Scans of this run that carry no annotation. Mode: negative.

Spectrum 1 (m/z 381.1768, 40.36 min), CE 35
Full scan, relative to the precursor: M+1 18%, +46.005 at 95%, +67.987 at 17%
249.1959(100.00);
177.0046(22.62);
160.9352(10.55);
218.1681(2.98);
233.0563(2.15)

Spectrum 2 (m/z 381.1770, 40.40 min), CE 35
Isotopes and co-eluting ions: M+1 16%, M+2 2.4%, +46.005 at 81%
249.1870(100.00);
177.0835(12.88);
161.0302(10.82);
218.2628(4.31);
217.1891(3.12);
233.0335(2.26)

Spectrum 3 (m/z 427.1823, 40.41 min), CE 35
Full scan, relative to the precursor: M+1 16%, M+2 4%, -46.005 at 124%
381.3569(100.00);
237.2651(6.79);
247.1662(3.40);
163.0395(3.08);
340.0484(2.28)

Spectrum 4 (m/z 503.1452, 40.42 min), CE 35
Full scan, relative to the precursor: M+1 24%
485.2520(100.00);
399.1666(48.07);
473.1792(14.55);
417.2423(9.16)

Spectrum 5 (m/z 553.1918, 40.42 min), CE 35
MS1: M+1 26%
375.0611(100.00);
327.1848(13.48);
390.1389(12.41);
389.2502(8.79);
391.1877(7.74);
535.3096(4.00);
506.7853(3.33);
373.3094(2.56);
505.8065(2.33);
195.1616(2.17);
463.3270(2.08)

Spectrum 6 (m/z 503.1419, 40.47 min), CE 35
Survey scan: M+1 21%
485.1884(100.00);
399.1661(50.00);
473.2581(14.71);
417.1245(8.19)

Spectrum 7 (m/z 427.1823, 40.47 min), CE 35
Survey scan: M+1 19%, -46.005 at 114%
243.2504(100.00);
381.2901(98.78);
383.1968(83.30);
391.3565(55.18);
399.2516(47.83);
253.1169(38.53);
297.0782(30.57);
408.7600(30.18);
220.9754(27.73);
409.4418(21.79);
293.0917(10.66)

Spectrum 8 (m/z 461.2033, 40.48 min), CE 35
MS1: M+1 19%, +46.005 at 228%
329.1492(100.00);
293.0406(60.74);
367.1878(60.11);
233.0949(31.81);
149.0133(22.90);
160.9246(22.39);
191.0993(21.53);
443.1993(16.86);
429.2041(15.76);
235.0827(13.23);
415.3369(13.01);
299.1792(8.49);
417.1772(7.93);
167.0845(6.29)

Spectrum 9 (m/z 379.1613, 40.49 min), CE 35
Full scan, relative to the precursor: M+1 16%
217.1509(100.00);
259.1299(20.85);
361.2289(11.29);
199.1974(9.10);
213.1916(8.07);
155.0600(7.01);
241.1691(2.57);
171.1201(2.36)

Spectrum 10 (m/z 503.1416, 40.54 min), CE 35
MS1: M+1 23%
485.1754(100.00);
399.1693(48.58);
473.2289(14.88);
417.1779(8.29)

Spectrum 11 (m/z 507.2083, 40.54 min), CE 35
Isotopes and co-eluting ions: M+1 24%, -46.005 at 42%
461.2697(100.00);
489.2747(29.08);
447.3102(9.58);
345.0099(7.75);
488.3860(5.91);
471.1892(4.55);
175.0091(4.39);
303.1191(4.17);
335.1414(3.18);
403.1802(2.96);
331.3180(2.82);
463.2131(2.10)

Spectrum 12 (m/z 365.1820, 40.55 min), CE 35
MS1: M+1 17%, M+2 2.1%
347.2284(100.00);
203.1162(52.88);
157.0593(6.87);
319.2478(4.96);
301.1703(3.49);
245.2059(2.64)

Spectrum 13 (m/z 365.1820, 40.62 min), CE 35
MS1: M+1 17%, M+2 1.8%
347.2209(100.00);
203.2257(63.18);
319.2370(6.25);
157.0187(5.97);
301.2766(4.06);
245.2151(3.19);
161.0264(2.09)

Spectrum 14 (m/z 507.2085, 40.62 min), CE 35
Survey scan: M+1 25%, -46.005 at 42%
461.2704(100.00);
303.1922(4.89);
489.1971(4.57);
488.2505(2.33);
345.2412(2.09);
447.2754(2.05)

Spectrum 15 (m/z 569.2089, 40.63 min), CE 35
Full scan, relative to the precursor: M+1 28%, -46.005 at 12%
525.2651(100.00);
551.3642(3.98);
407.0466(2.25)

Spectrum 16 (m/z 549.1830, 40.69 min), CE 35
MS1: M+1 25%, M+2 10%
341.0280(100.00);
502.9595(19.90);
531.3143(14.65);
489.3908(12.59);
502.3229(12.20);
387.1611(10.57);
530.2597(7.25);
507.4918(5.59);
417.3185(4.09);
445.2497(4.09);
487.6552(3.32);
175.0483(3.25);
430.2655(3.20);
505.2278(2.89)

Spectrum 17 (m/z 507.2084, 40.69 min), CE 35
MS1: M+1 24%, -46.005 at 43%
461.2355(100.00);
489.1541(27.15);
303.2032(19.49);
447.2538(11.50);
345.1782(4.80);
327.2878(4.24);
175.1423(3.62);
471.3240(3.12);
427.2491(2.55);
337.1086(2.34);
487.1303(2.10);
445.2796(2.04)

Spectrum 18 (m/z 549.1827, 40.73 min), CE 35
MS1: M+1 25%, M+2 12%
341.1448(100.00);
502.9913(20.47);
502.2657(12.63);
531.2744(10.28);
387.2048(8.96);
507.3394(3.29);
489.3612(3.24);
530.2603(3.02);
461.4227(2.31);
513.1487(2.29);
427.1075(2.17)

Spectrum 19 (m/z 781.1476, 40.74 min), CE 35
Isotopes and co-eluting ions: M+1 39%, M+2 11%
693.1332(100.00);
489.2759(18.05);
531.1581(13.07);
736.9121(7.38)

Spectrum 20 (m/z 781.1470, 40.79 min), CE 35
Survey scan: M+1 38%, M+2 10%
693.1599(100.00);
489.2634(17.61);
531.1257(12.04);
736.8121(6.22)

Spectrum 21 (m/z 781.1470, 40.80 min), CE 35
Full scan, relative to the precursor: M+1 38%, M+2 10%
694.1391(100.00);
619.2799(14.61);
490.2905(13.39);
764.3719(12.76);
738.4930(9.86);
447.6735(8.53);
531.8039(7.42);
722.2018(6.73);
671.3998(6.38);
285.1635(6.24);
662.4327(5.40);
356.3082(4.97);
737.6931(4.93);
620.2598(4.41)

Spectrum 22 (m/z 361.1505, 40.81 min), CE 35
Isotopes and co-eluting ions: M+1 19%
199.0481(100.00);
155.1236(28.74)

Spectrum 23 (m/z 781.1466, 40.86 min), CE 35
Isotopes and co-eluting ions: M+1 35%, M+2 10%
693.1378(100.00);
489.1881(17.74);
531.1188(11.11);
736.8535(6.29)

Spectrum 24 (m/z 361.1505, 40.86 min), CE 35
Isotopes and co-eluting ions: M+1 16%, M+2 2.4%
199.0855(100.00);
155.1683(30.91)

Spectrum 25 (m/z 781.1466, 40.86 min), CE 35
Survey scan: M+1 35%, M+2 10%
694.1481(100.00);
489.9872(26.27);
489.1138(15.87);
620.2592(11.06);
737.4263(10.55);
619.3785(8.62);
764.2550(8.20);
692.9665(6.88);
532.0758(5.33);
447.2027(4.90);
716.3399(4.57);
448.1201(3.37);
722.3351(3.00);
284.9865(2.97)

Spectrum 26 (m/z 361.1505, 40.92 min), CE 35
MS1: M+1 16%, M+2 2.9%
199.1066(100.00);
155.0903(28.20);
343.2514(2.11)

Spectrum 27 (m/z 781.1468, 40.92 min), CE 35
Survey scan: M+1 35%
694.1373(100.00);
620.1235(32.91);
737.8701(16.93);
448.1880(13.32);
489.9520(6.48);
695.9449(5.42);
764.2131(5.41);
738.6654(5.22);
636.5870(5.03);
420.0657(4.77);
227.8444(4.22);
702.3071(4.06);
722.1468(3.70);
591.3962(3.57)

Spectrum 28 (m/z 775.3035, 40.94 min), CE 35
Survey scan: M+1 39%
611.3077(100.00);
613.1739(92.04);
595.2477(76.32);
431.2878(49.46);
715.4426(32.42);
757.3812(32.20);
684.9302(30.98);
756.7470(30.42);
731.3423(30.20);
419.4827(25.63);
653.2527(23.29);
713.4448(18.48);
501.1510(16.97);
530.4951(16.65)

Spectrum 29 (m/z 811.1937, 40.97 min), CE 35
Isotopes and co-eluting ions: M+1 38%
605.1422(100.00);
766.9476(25.76);
563.2195(14.81);
766.2642(2.71)

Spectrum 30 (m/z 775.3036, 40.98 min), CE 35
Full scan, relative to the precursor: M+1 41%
757.2336(100.00);
613.2393(94.92);
731.3227(53.86);
595.3393(51.37);
611.3208(45.24);
431.0798(25.44);
685.4398(24.33);
457.3563(21.48);
730.3909(17.86);
413.1694(17.53);
463.3787(16.86);
609.2728(16.38);
273.2092(15.26);
403.2427(14.77)

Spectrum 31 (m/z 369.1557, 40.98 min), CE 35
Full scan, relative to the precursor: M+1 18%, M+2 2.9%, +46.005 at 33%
351.2832(100.00);
325.1937(26.86);
341.1315(20.37);
205.2336(19.80);
353.0579(19.17);
285.0508(14.05);
195.0916(8.95);
335.3110(7.97);
207.1387(7.73);
309.2122(7.11);
231.2093(5.92)

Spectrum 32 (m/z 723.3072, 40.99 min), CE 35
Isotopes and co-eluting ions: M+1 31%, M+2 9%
519.2354(100.00);
561.2836(19.98);
658.7270(18.41);
705.3171(13.56);
663.2241(11.29);
518.5276(10.55);
679.2714(8.65);
523.3072(7.96);
687.3263(5.47);
507.3591(4.86);
603.3396(4.55);
625.2389(4.10);
487.7040(4.00);
607.4711(3.98)

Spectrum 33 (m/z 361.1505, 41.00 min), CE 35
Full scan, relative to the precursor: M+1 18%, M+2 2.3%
199.0650(100.00);
200.0667(67.92);
155.1317(29.37);
156.1926(18.95)

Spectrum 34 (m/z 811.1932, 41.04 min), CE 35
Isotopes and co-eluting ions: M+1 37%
605.1934(100.00);
766.8476(17.05);
563.2192(9.68);
519.2801(2.78);
723.1457(2.42)

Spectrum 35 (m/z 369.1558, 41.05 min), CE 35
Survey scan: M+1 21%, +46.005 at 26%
351.3154(100.00);
161.0219(35.84);
249.0988(33.11);
275.3410(24.71);
179.0851(19.56);
132.8603(19.53);
221.0546(19.52);
297.1153(19.49);
265.2673(15.64);
283.2709(14.64);
289.0657(14.62);
354.1830(11.86);
279.1790(10.88);
167.0362(10.70)

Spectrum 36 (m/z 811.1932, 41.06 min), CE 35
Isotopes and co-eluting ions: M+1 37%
606.2038(100.00);
605.1762(44.34);
768.1238(15.41);
520.2792(9.89);
793.3091(7.65);
635.5477(7.09);
564.1265(7.06);
767.4136(5.28);
747.6241(5.01);
724.3476(4.99);
794.3535(4.85);
649.2862(4.56);
678.1047(4.36);
726.2613(4.35)

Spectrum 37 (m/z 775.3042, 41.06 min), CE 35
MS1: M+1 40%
731.2941(100.00);
613.2393(65.28);
757.2938(44.80);
595.2133(31.81);
687.3893(29.74);
715.3324(24.12);
599.4807(23.40);
431.1901(16.67);
713.1848(13.56);
598.4756(13.55);
361.3567(11.78);
611.2310(10.56);
487.0215(10.35);
643.3701(9.67)

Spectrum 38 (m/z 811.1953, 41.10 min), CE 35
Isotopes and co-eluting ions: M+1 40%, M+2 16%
605.1481(100.00);
519.2293(23.60);
723.1548(22.81);
767.0224(19.35);
561.1691(7.17);
563.2911(6.76);
766.3657(3.31)

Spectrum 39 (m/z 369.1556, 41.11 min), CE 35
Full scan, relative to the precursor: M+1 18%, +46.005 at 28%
351.1571(100.00);
338.2268(43.51);
325.1238(34.08);
267.2859(23.17);
292.1592(17.14);
354.2286(11.57);
323.0253(11.18);
195.0893(10.17);
341.1544(10.07);
248.9137(9.61);
353.2907(9.56);
205.0664(8.56);
162.9587(7.04);
189.1243(7.03)

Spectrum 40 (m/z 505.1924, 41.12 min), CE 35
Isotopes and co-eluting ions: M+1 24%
487.2922(100.00);
445.2584(66.85);
341.1569(60.94);
235.1084(43.46);
389.0851(27.22);
413.2861(26.71);
193.1221(23.27);
161.1305(22.06);
329.2165(21.59);
175.0195(18.76);
387.2863(14.34);
156.9261(10.34);
173.0534(10.19);
469.1795(9.49)

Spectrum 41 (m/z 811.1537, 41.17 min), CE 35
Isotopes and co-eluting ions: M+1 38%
519.1066(100.00);
723.1268(99.32);
605.1885(66.11);
766.9571(46.80);
561.2068(39.79);
766.2531(6.10);
663.1678(5.01);
603.1447(4.70);
563.3200(4.31);
477.1508(4.20);
585.1741(3.70);
649.3165(2.05)

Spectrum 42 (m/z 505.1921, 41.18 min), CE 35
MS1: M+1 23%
341.2361(100.00);
389.1373(65.14);
193.0125(59.81);
487.2026(51.61);
413.2161(48.49);
445.2058(42.92);
175.0390(40.84);
235.1502(30.93);
461.2904(28.30);
329.2281(26.51);
395.2324(24.62);
156.9760(16.99);
161.0910(15.21);
247.2788(13.84)

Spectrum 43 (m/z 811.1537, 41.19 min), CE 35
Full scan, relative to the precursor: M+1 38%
724.1332(100.00);
767.8083(93.26);
520.0927(91.85);
519.0607(47.75);
561.9988(34.50);
606.2591(30.86);
635.2905(19.93);
477.1475(19.24);
723.4700(19.07);
793.2169(16.05);
794.4139(12.17);
649.4326(11.89);
605.1956(11.43);
315.0623(10.08)

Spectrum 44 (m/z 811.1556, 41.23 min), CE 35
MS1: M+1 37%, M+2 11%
519.1753(100.00);
723.0807(90.92);
766.7833(47.12);
561.0962(32.28);
605.1559(14.51);
603.1116(4.75);
477.2098(4.65);
663.2138(3.65);
585.3102(3.62);
724.9464(3.10);
649.1418(2.40)

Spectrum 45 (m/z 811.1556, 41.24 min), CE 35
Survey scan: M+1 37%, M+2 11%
724.1893(100.00);
520.1596(90.38);
767.8575(76.76);
519.3192(45.63);
650.2759(31.37);
477.1247(28.52);
636.3179(24.68);
562.1818(24.65);
635.3066(24.26);
723.0652(23.22);
561.3510(19.38);
631.3915(13.39);
793.2688(13.28);
649.2656(13.27)

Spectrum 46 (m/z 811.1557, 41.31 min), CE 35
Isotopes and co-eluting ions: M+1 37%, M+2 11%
519.1909(100.00);
723.0848(48.56);
766.9628(27.69);
561.0674(19.82);
605.2571(6.46);
603.1253(4.80);
477.2123(2.99);
766.0168(2.46);
585.1343(2.13)

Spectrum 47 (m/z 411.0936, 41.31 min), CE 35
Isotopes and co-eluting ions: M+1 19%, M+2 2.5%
367.1896(100.00);
240.7753(17.26);
339.4216(13.95);
320.3548(12.02);
392.1877(8.36);
393.2220(7.42);
396.3065(6.73);
336.9637(6.71);
229.8154(5.45);
256.9351(5.14);
205.1915(4.81);
263.2097(4.80);
180.9539(4.17);
351.1496(4.17)

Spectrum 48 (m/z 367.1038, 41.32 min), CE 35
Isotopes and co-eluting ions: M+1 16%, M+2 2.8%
163.0280(100.00);
119.0644(12.27);
203.1101(7.24);
349.3275(5.90);
204.2263(2.67);
234.9852(2.42);
323.2560(2.23)

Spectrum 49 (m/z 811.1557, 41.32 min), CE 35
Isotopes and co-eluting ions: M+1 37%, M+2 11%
520.2131(100.00);
519.1875(55.52);
724.2788(40.97);
767.4726(21.14);
562.1490(18.16);
768.0921(16.69);
723.4431(16.43);
635.4003(13.04);
477.1250(11.52);
561.2542(10.36);
793.2723(7.48);
478.0931(6.32);
649.1478(4.99);
794.2397(4.78)

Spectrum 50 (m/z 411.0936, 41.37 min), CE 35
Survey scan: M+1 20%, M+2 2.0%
367.1153(100.00);
163.1577(19.45);
275.1934(13.32);
249.2620(6.54);
295.1580(6.51);
267.2621(5.65);
311.0204(4.99);
271.1811(3.24);
198.9609(3.23);
393.1974(2.80);
255.2054(2.80);
274.3097(2.63);
291.1421(2.57);
324.1709(2.37)

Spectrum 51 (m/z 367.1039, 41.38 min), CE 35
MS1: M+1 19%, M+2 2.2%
163.1057(100.00);
119.0563(17.54)

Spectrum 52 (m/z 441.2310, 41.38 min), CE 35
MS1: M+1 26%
321.1819(100.00)

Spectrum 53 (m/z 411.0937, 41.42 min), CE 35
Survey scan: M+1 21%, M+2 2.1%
366.9061(100.00);
163.0320(9.58);
275.2444(7.06);
231.0702(5.26);
348.1418(2.98);
364.9945(2.93);
305.1275(2.69)

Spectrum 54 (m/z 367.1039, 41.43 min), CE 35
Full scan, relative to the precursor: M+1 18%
163.0085(100.00);
119.0696(16.49)

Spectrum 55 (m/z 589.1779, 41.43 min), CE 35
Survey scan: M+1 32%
417.1973(100.00);
571.2497(40.75);
545.3409(39.06);
529.2610(29.83);
399.1306(27.76);
527.2523(26.12);
373.1694(21.46);
241.0314(5.64);
285.0504(3.21);
553.1885(2.79)

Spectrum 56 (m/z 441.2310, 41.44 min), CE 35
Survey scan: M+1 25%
321.2240(100.00);
320.3533(11.50)

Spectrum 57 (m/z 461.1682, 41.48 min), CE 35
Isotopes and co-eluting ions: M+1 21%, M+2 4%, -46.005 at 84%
415.1392(100.00);
329.2191(31.52);
367.1924(29.13);
293.0764(20.20);
373.1744(16.83);
299.0516(12.52);
233.1264(10.26);
161.0377(9.32);
191.0034(5.12);
443.2213(5.08);
149.0938(4.20);
235.0529(3.26);
446.1753(2.66)

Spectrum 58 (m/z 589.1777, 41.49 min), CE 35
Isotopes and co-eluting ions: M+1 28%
417.1505(100.00);
571.2299(42.02);
545.2589(39.38);
529.2571(34.30);
399.1695(31.23);
527.3281(26.42);
373.1794(22.41);
241.1606(6.36);
553.2029(3.65);
285.1634(3.55);
189.1651(2.69);
540.2252(2.08)

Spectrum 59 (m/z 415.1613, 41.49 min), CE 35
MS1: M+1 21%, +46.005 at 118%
148.8984(100.00);
371.2343(40.11);
191.0396(34.06);
220.8660(25.76);
397.1512(24.77);
130.9806(21.00);
251.1505(19.58);
293.0423(16.76);
211.1415(15.20);
396.3685(12.98);
310.9250(11.80);
142.9700(10.88);
160.8452(9.92);
152.9966(7.81)

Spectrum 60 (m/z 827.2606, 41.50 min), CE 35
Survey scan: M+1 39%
783.2890(100.00);
651.1848(70.75);
647.2723(32.23);
809.6208(28.74);
741.3691(23.93);
790.9721(23.11);
808.7522(20.98);
665.3780(20.51);
560.9062(16.97);
782.3345(16.76);
767.2570(16.46);
747.4087(13.65);
697.1875(11.33);
507.2114(11.22)

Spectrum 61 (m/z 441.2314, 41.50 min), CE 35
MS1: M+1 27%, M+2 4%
321.2288(100.00);
320.3250(3.95)

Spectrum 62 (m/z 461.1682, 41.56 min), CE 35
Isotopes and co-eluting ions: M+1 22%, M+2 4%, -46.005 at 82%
415.1295(100.00);
373.2175(4.11);
367.2184(4.05);
293.1280(2.98);
149.0856(2.48);
191.0715(2.31);
299.1854(2.13)

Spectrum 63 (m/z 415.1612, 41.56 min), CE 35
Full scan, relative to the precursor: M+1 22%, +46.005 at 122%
148.9768(100.00);
190.9772(42.46);
371.2199(37.84);
396.2509(35.21);
131.0058(26.29);
220.7823(25.49);
397.2829(24.19);
250.9138(19.10);
293.1385(18.19);
310.9742(14.31);
143.0841(8.04);
211.0031(7.24);
160.8961(5.38);
280.9250(4.19)

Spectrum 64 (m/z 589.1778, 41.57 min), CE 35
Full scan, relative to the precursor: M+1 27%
417.1548(100.00);
545.2408(45.00);
571.2128(43.55);
529.2928(35.86);
527.2277(29.69);
399.1755(26.83);
373.1944(21.30);
241.1956(5.72);
285.1571(4.70);
553.1118(3.35);
540.1612(2.38);
189.0748(2.06)

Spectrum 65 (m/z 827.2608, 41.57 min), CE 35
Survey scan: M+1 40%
651.4056(100.00);
783.2077(91.70);
809.3605(73.29);
747.3828(47.56);
767.2733(29.27);
665.1785(27.25);
679.5249(25.93);
765.3917(24.82);
471.2470(22.75);
723.0377(20.56);
737.2108(20.50);
411.0209(19.06);
782.1102(18.19);
741.2896(17.68)

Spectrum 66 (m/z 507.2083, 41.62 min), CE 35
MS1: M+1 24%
461.2552(100.00)

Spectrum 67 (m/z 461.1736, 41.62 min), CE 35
415.1579(100.00);
148.9739(14.62);
293.1645(7.27);
191.1105(6.82);
299.0961(5.42);
373.1309(5.28);
367.1010(4.92);
220.9623(4.57);
329.2992(4.30);
250.8211(2.76);
311.2145(2.44);
160.9973(2.20)

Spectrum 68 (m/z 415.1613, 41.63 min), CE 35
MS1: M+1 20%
396.2109(100.00);
148.8542(83.74);
397.2890(46.31);
371.1857(30.15);
191.1410(26.10);
131.0538(22.19);
220.9739(19.25);
250.9192(18.93);
310.9557(16.44);
293.1046(13.46);
160.9985(9.12);
142.9104(8.56);
275.2225(6.52);
178.9268(4.22)

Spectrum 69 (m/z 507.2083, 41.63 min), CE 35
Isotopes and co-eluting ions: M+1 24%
462.3865(100.00);
461.7006(36.28)

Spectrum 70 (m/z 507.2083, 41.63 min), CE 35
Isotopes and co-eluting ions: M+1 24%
463.3217(100.00);
491.2244(42.09);
465.1597(30.35);
462.3682(20.19);
449.2668(12.76);
447.0737(10.66);
347.2217(6.12);
283.1050(5.09);
461.2347(4.33);
333.2813(3.15)

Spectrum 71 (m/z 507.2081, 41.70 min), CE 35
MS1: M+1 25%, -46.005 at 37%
461.1723(100.00)

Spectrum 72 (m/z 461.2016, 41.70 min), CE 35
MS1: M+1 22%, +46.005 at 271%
415.2481(100.00);
149.0647(67.63);
293.1280(29.42);
191.0700(24.37);
221.0471(19.95);
367.1286(15.48);
250.7859(15.38);
310.8972(14.34);
160.8421(8.73);
329.2086(8.23);
373.0664(7.52);
233.0640(7.15);
235.1077(6.28);
143.0169(5.17)

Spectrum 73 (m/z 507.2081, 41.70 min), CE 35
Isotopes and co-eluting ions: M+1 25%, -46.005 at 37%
462.2450(100.00)

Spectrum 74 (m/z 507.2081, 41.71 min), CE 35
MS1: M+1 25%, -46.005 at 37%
463.3508(100.00);
491.1771(46.95);
465.1725(29.27);
462.6699(12.92);
447.1788(12.66);
347.2610(8.81);
333.2491(6.40);
449.4450(5.98);
461.1562(4.45);
283.1865(2.89);
175.0234(2.48);
419.0817(2.14)

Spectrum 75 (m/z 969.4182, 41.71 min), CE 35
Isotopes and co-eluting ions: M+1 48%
951.3200(100.00);
793.4793(86.38);
879.2842(30.42);
743.6179(26.05);
907.2590(22.51);
645.5496(20.63);
925.3054(17.40);
313.9977(16.00);
476.9398(14.86);
549.3896(14.48);
795.5286(13.38);
765.1323(12.92);
897.4098(10.00);
284.9387(9.52)

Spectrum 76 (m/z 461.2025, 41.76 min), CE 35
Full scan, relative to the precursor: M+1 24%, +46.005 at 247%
148.9758(100.00);
415.1924(47.90);
293.0492(42.70);
191.0581(40.01);
367.2629(30.00);
220.9451(26.46);
310.9252(26.46);
329.0955(23.65);
251.0933(15.78);
160.8052(14.29);
143.0116(13.50);
220.2678(8.78);
233.0901(7.84);
235.1427(6.73)

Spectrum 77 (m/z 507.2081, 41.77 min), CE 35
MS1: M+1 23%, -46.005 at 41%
462.1057(100.00)

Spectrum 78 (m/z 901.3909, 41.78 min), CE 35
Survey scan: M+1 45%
439.2706(100.00);
857.2707(49.32);
883.4453(23.74);
725.5431(17.08);
815.4998(15.26);
485.2766(10.57);
864.8187(10.39);
839.2269(7.50);
777.4273(7.39);
579.2492(6.03);
853.1274(5.82);
779.1436(4.88);
881.6403(4.85);
711.5827(4.60)

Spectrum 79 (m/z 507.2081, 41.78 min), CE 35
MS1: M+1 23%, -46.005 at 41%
463.2115(100.00);
462.1646(38.16);
491.1180(36.62);
465.0535(26.34);
347.2358(18.88);
447.2622(8.26);
461.2941(7.93);
333.3142(7.08);
449.2699(6.40);
283.1424(3.59);
329.1942(3.28)

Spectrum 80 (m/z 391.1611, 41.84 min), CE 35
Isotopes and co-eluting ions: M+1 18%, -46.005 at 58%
345.2145(100.00);
373.2496(43.21);
287.1783(7.15);
347.3392(6.20);
215.0116(3.70);
229.2746(3.64);
211.1814(3.40)

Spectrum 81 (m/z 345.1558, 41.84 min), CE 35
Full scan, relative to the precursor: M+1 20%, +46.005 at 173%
183.0768(100.00);
160.9859(54.79);
113.0449(7.36);
158.9277(5.59);
100.9843(4.51);
142.9986(3.73);
147.1785(2.80)

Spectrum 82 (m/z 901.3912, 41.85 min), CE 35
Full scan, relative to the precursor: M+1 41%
439.3207(100.00);
857.4191(92.97);
883.0952(73.54);
725.1484(24.90);
856.6824(17.93);
869.2281(13.28);
815.4921(12.77);
813.3298(12.27);
853.0643(11.56);
865.3755(11.31);
841.2148(11.13);
485.1447(9.48);
603.0641(8.69);
573.2362(8.42)

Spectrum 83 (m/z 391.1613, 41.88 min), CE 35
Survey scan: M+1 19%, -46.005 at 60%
345.1819(100.00);
373.2713(37.21);
347.3139(2.49);
290.9902(2.33);
361.2232(2.21);
331.2186(2.16)

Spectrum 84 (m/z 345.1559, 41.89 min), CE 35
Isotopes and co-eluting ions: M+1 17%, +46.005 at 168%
183.0292(100.00);
161.0348(56.79);
112.9769(7.88);
159.0361(5.06);
100.9893(4.75);
142.9381(3.80);
147.0283(2.20)

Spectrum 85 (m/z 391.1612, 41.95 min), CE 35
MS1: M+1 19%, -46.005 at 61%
345.1743(100.00);
373.2577(6.36)

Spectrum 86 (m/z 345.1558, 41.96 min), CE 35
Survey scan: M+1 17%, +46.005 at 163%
183.0476(100.00);
161.0249(60.06);
113.0366(7.67);
101.0002(6.40);
158.8963(6.01);
142.9225(2.68);
147.1060(2.04)

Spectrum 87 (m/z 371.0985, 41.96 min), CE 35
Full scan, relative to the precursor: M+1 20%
249.0191(100.00);
231.1304(5.87);
353.1634(3.50);
120.9621(2.75);
113.0237(2.03)

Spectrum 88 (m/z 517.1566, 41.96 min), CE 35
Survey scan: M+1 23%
473.1780(100.00);
399.1537(85.69);
499.1434(82.32);
417.1931(40.48);
459.2570(34.25);
179.1025(6.44);
354.2971(3.46);
164.0168(3.40)

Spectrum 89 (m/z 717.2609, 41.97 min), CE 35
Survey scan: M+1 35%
698.2526(100.00);
540.5330(38.62);
671.1004(38.28);
699.4150(36.84);
673.4572(29.59);
378.1965(26.39);
337.1558(25.49);
399.1854(20.91);
615.2358(19.27);
492.1637(18.48);
539.2169(18.48);
522.9904(18.40);
511.1158(16.49);
377.2169(15.84)

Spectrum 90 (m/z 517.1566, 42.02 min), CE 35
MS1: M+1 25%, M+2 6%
473.1198(100.00);
499.1507(73.14);
399.1122(72.66);
417.2411(30.35);
459.1773(17.63)

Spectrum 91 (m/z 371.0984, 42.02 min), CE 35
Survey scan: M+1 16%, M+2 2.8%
249.0050(100.00);
231.0920(4.02);
353.1607(2.60);
121.0121(2.56)

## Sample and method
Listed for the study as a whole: Petroselinum crispum, blank sample
Mass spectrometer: LTQ-FT (Thermo Fisher Scientific)
Run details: treatment: greenhouse grown, 15N labeled; tissue: shoot; cultivar: Paramount; organism: Petroselinum crispum
Study: LC-MS analysis of parsley
